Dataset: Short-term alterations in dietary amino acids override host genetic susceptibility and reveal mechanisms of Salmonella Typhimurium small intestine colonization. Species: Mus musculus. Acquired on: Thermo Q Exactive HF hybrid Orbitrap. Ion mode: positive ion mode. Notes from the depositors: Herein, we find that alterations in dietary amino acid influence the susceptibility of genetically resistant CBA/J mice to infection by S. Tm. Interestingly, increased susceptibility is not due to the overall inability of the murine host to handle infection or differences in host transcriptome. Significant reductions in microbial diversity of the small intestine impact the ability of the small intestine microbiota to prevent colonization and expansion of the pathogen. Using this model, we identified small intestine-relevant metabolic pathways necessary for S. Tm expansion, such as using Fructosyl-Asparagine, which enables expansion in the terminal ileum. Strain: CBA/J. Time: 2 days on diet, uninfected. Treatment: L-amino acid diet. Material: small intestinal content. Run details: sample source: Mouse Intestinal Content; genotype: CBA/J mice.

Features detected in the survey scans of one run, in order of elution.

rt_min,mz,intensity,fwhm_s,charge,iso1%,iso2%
3.92,103.8385,1.0e6,7,-,-,-
3.92,104.3766,9.8e5,7,-,-,-
3.92,103.8374,5.8e5,7,-,-,-
3.92,531.3099,2.6e6,13,-,-,-
3.92,298.1146,2.1e6,6,1,14,-
3.92,166.0724,6.7e5,7,-,-,-
3.92,126.0662,5.0e5,6,-,-,-
3.93,316.2231,9.9e5,8,-,-,-
3.94,261.1445,2.1e6,5,-,-,-
3.94,444.1863,4.9e5,6,1,25,-
3.94,74.0964,2.0e6,5,-,-,-
3.94,228.0689,1.3e6,7,-,-,-
3.94,427.2915,1.1e6,8,-,-,-
3.94,217.1184,9.1e5,7,-,-,-
3.94,188.0918,5.8e5,5,-,-,-
3.95,265.1547,9.7e5,5,1,17,-
3.95,532.3139,7.0e5,15,-,-,-
3.95,105.1041,1.7e6,3,-,-,-
3.95,538.2805,1.3e6,40,-,-,-
3.95,143.1180,6.0e5,3,-,-,-
3.95,218.1388,5.1e5,5,-,-,-
3.95,514.2832,4.8e5,10,-,-,-
3.96,556.2975,7.6e5,8,1,25,-
3.97,512.3445,1.3e6,6,-,-,-
3.97,336.1374,1.2e6,6,1,22,-
3.98,561.3567,1.2e6,9,-,-,-
3.99,172.1193,1.5e6,6,-,-,-
3.99,319.1975,4.9e5,3,-,-,-
4.01,570.3971,9.0e5,4,1,37,-
4.03,151.1442,3.4e6,1,-,-,-
4.03,134.1288,1.8e6,1,-,-,-
4.03,92.0372,8.1e5,3,1,8,-
4.03,149.1366,7.4e5,7,1,10,-
4.04,574.3519,3.8e6,7,1,31,6
4.05,160.1332,1.6e6,4,-,-,-
4.06,213.1016,6.7e5,7,-,-,-
4.07,105.1104,1.5e6,2,-,-,-
4.09,77.0791,2.6e6,7,1,2,-
4.10,74.0964,1.8e6,2,-,-,-
4.10,614.3507,1.3e6,8,-,-,-
4.10,92.0372,8.6e5,39,1,6,-
4.11,146.1176,8.7e5,7,1,9,-
4.12,102.1279,5.1e5,14,-,-,-
4.13,450.1393,1.1e6,7,-,-,-
4.13,513.2994,7.3e5,12,1,31,-
4.13,293.1130,7.2e5,7,1,19,-
4.14,102.1278,4.9e5,1,-,-,-
4.15,196.0969,6.3e5,8,1,13,-
4.16,519.3097,1.1e6,13,-,-,-
4.16,160.1081,1.6e6,2,-,-,-
4.17,496.2726,8.2e5,13,-,-,-
4.17,797.4677,7.7e5,8,1,48,-
4.18,112.0504,3.1e6,2,-,-,-
4.18,565.1550,7.7e5,9,-,-,-
4.18,140.0706,3.6e6,2,-,-,-
4.19,286.1397,4.9e5,12,-,-,-
4.20,286.1509,4.6e5,6,-,-,-
4.20,160.1081,2.6e6,4,1,7,-
4.20,260.0917,5.3e5,6,-,-,-
4.21,302.2073,9.9e5,8,1,16,-
4.21,478.2620,5.0e5,14,-,-,-
4.22,141.0740,8.7e5,2,-,-,-
4.23,228.0979,1.8e6,2,-,-,-
4.23,494.8115,4.7e5,2,1,14,-
4.23,113.0538,4.7e5,2,-,-,-
4.23,114.0662,1.2e6,4,1,6,-
4.23,514.2834,5.3e5,11,-,-,-
4.24,434.3264,2.0e6,10,1,30,5
4.24,74.0964,3.3e6,3,-,-,-
4.25,339.1411,1.1e6,5,1,16,-
4.25,270.1924,8.3e5,8,-,-,-
4.26,228.0979,2.6e6,2,-,-,-
4.27,154.0724,4.6e5,10,-,-,-
4.29,250.0798,7.6e5,8,-,-,-
4.29,228.0979,2.6e6,5,-,-,-
4.29,137.0459,1.4e6,1,-,-,-
4.29,230.1024,5.7e5,8,-,-,-
4.30,413.2757,5.6e5,8,-,-,-
4.30,263.1424,4.7e5,6,1,15,-
4.30,141.0340,1.2e6,1,-,-,-
4.31,132.1132,1.0e6,7,-,-,-
4.31,90.0917,9.7e5,7,1,5,-
4.31,549.3204,8.5e5,15,1,31,5
4.31,155.1292,6.7e5,7,-,-,-
4.32,160.1333,2.2e6,1,-,-,-
4.33,316.2230,6.7e5,8,-,-,-
4.33,74.0964,3.6e6,1,-,-,-
4.33,141.0340,3.5e6,2,-,-,-
4.33,188.0918,7.1e5,7,-,-,-
4.33,102.1278,6.0e5,85,-,-,-
4.34,500.1667,9.0e5,5,-,-,-
4.34,272.1240,7.0e5,8,-,-,-
4.34,143.1180,1.9e6,4,1,8,-
4.34,328.2230,1.6e6,13,1,17,-
4.34,265.1547,1.5e6,5,1,17,-
4.35,295.1652,1.3e6,7,-,-,-
4.35,74.0964,3.5e6,4,-,-,-
4.35,496.1786,1.2e6,5,1,22,-
4.36,269.0880,2.8e6,3,-,-,-
4.36,273.0761,2.0e6,3,-,-,-
4.37,533.2721,2.0e6,13,1,29,-
4.38,269.0880,3.0e6,4,1,11,-
4.38,273.0761,2.2e6,5,1,12,-
4.38,630.3819,2.0e6,10,1,30,6
4.38,494.8116,5.1e5,1,-,-,-
4.38,74.0964,3.6e6,2,-,-,-
4.38,526.3139,3.0e6,6,-,-,-
4.38,541.1568,7.4e5,6,1,25,4
4.38,537.1687,5.1e5,6,1,24,-
4.38,447.0920,4.8e5,7,1,23,-
4.38,291.0699,1.4e6,8,-,-,-
4.38,295.0581,1.0e6,8,-,-,-
4.39,161.1366,2.0e6,3,-,-,-
4.39,527.3173,7.7e5,7,-,-,-
4.40,127.1230,7.2e5,4,1,8,-
4.41,287.1461,5.3e5,5,1,12,-
4.42,74.0964,3.5e6,2,-,-,-
4.42,328.1362,2.3e6,4,1,12,-
4.42,332.1243,1.8e6,4,1,10,-
4.42,319.1763,8.2e5,7,1,18,-
4.45,219.1816,6.2e5,5,1,12,-
4.45,74.0964,3.5e6,2,-,-,-
4.45,132.1019,9.0e5,2,1,8,-
4.46,134.1176,6.4e5,6,1,7,-
4.46,138.0550,1.1e6,1,-,-,-
4.47,494.8116,1.1e6,1,-,-,-
4.50,173.1398,1.2e6,7,1,9,-
4.50,186.1126,7.3e5,7,1,11,-
4.50,256.1291,6.9e5,5,1,13,-
4.52,572.2522,5.3e5,8,-,-,-
4.52,314.0915,1.1e6,4,-,-,-
4.53,150.0775,1.3e6,6,-,-,-
4.53,192.0880,1.3e6,8,-,-,-
4.54,256.0637,6.8e5,4,1,10,-
4.54,329.1494,4.5e5,6,1,22,-
4.54,134.0600,7.3e5,3,-,-,-
4.54,218.1024,5.1e5,5,1,13,-
4.55,120.1019,2.0e6,9,1,6,-
4.55,153.0601,9.5e5,6,-,-,-
4.55,106.0863,8.7e5,2,-,-,-
4.55,183.0687,6.0e5,10,-,-,-
4.55,546.3094,2.3e6,7,1,27,-
4.55,116.0818,1.6e6,7,1,5,-
4.55,564.3394,7.3e5,8,1,17,-
4.57,563.3360,2.3e6,8,-,-,-
4.57,285.0754,1.4e6,6,-,-,-
4.57,463.1133,7.3e5,5,1,21,-
4.57,217.1184,5.1e5,7,1,13,-
4.58,106.0863,9.3e5,4,-,-,-
4.58,302.1498,9.5e5,6,-,-,-
4.58,246.1336,9.1e5,12,-,-,-
4.58,386.1637,4.4e5,5,-,-,-
4.59,713.0666,1.2e6,8,-,-,-
4.60,385.1604,2.1e6,6,-,-,-
4.60,711.0695,9.7e5,7,-,-,-
4.60,188.0918,7.7e5,7,1,9,-
4.60,717.0607,5.2e5,7,-,-,-
4.60,709.0725,5.1e5,7,1,13,-
4.60,180.0656,4.4e5,7,-,-,-
4.61,74.0964,3.7e6,14,-,-,-
4.61,715.0636,8.8e5,8,-,-,-
4.61,162.0550,8.5e5,6,-,-,-
4.61,255.0649,2.5e6,7,-,-,-
4.61,289.1393,7.4e5,6,1,14,-
4.62,104.1071,1.0e6,7,-,-,-
4.62,172.0969,5.6e5,5,-,-,-
4.62,362.2171,2.4e6,7,1,18,3
4.62,126.0220,1.4e6,6,-,-,-
4.62,532.2938,1.1e6,9,1,29,-
4.62,190.0710,7.7e5,2,-,-,-
4.62,273.1444,6.4e5,6,-,-,-
4.63,168.0326,9.8e5,6,-,-,-
4.63,700.3858,6.0e5,6,2,88,-
4.63,190.0145,4.7e5,7,-,-,-
4.64,172.0968,5.1e5,1,-,-,-
4.64,217.0972,1.1e6,6,-,-,-
4.64,303.1549,4.9e5,6,1,15,-
4.65,597.2872,1.4e6,8,1,30,7
4.65,549.3203,1.3e6,9,-,-,-
4.65,111.0552,1.1e6,15,-,-,-
4.66,130.0499,8.3e5,4,1,6,-
4.66,190.0710,1.2e6,3,-,-,-
4.66,375.1872,7.9e5,5,1,18,-
4.66,550.3237,4.4e5,8,-,-,-
4.66,376.1500,6.3e5,4,1,20,-
4.66,391.2072,6.1e5,5,1,18,-
4.66,326.1457,4.7e5,7,1,15,83
4.67,206.0925,1.3e6,5,-,-,-
4.68,212.1030,1.7e6,8,1,11,-
4.68,476.1549,5.4e5,4,1,31,-
4.69,212.1142,8.1e5,7,1,12,-
4.69,137.0675,6.6e5,2,-,-,-
4.70,154.0975,2.4e6,4,-,-,-
4.70,326.2072,4.4e5,27,-,-,-
4.70,138.0680,7.3e5,2,-,-,-
4.70,494.8114,7.8e5,1,-,-,-
4.71,154.0975,2.5e6,1,-,-,-
4.71,155.0815,5.9e5,5,1,10,-
4.71,275.1599,4.8e5,6,-,-,-
4.74,111.0552,9.4e5,11,-,-,-
